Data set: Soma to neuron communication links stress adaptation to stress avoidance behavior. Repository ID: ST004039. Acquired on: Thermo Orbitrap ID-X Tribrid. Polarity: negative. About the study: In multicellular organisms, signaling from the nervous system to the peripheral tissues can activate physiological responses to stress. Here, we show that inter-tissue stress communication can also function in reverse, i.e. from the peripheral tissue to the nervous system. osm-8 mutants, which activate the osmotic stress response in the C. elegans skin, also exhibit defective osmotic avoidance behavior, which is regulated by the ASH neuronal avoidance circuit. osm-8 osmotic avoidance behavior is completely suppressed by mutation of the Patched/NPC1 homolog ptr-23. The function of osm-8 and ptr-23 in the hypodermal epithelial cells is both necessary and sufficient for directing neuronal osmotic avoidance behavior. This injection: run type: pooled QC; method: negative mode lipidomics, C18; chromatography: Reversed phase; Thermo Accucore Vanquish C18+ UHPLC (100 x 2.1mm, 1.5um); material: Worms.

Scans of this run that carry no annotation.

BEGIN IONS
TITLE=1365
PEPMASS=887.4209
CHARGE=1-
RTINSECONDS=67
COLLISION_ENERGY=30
102.894 78
102.929 85
106.876 75
123.009 83
191.233 96
403.739 80
421.165 100
END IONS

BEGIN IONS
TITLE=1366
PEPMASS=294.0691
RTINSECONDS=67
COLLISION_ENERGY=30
59.014 9
90.128 3
99.114 3
193.160 13
194.163 8
220.148 7
221.154 25
222.158 13
234.104 3
236.105 24
237.108 15
294.071 100
END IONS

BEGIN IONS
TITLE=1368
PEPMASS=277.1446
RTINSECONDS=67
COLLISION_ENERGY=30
59.014 68
122.956 42
277.146 100
END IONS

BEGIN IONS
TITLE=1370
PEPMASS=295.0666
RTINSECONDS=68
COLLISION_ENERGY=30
59.014 13
146.153 6
213.151 8
236.108 6
237.108 9
295.068 100
END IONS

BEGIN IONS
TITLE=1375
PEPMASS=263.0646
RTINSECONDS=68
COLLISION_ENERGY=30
59.014 40
73.030 41
97.045 38
116.050 68
152.048 92
180.120 34
263.066 100
END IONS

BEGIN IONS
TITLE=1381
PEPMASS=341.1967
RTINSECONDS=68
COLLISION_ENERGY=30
59.014 100
165.008 34
176.988 49
205.242 35
251.250 36
260.767 37
END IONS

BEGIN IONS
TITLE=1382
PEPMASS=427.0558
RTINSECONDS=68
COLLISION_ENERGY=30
59.014 58
205.161 40
367.091 21
427.056 100
END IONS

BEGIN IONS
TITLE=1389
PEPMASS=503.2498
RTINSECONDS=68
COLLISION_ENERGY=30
59.014 66
89.025 100
99.045 41
101.778 31
END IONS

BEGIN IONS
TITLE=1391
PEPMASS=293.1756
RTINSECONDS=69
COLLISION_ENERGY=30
59.014 54
71.014 8
96.960 3
192.115 9
193.160 58
220.147 26
221.155 84
221.183 3
233.103 40
236.105 100
237.111 4
249.186 28
277.039 5
293.176 65
END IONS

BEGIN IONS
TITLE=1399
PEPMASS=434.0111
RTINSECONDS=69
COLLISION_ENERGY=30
59.014 11
61.988 5
284.975 8
285.975 17
374.245 100
417.976 2
434.011 11
END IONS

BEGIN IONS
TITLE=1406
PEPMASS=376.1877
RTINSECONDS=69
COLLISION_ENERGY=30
59.014 38
119.946 27
142.026 54
155.034 54
155.826 26
184.847 27
220.147 48
284.974 26
358.996 30
360.013 43
376.188 100
END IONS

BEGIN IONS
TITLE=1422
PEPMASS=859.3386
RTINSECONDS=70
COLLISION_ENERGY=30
131.150 100
154.985 98
176.162 77
232.913 88
319.332 93
327.165 94
END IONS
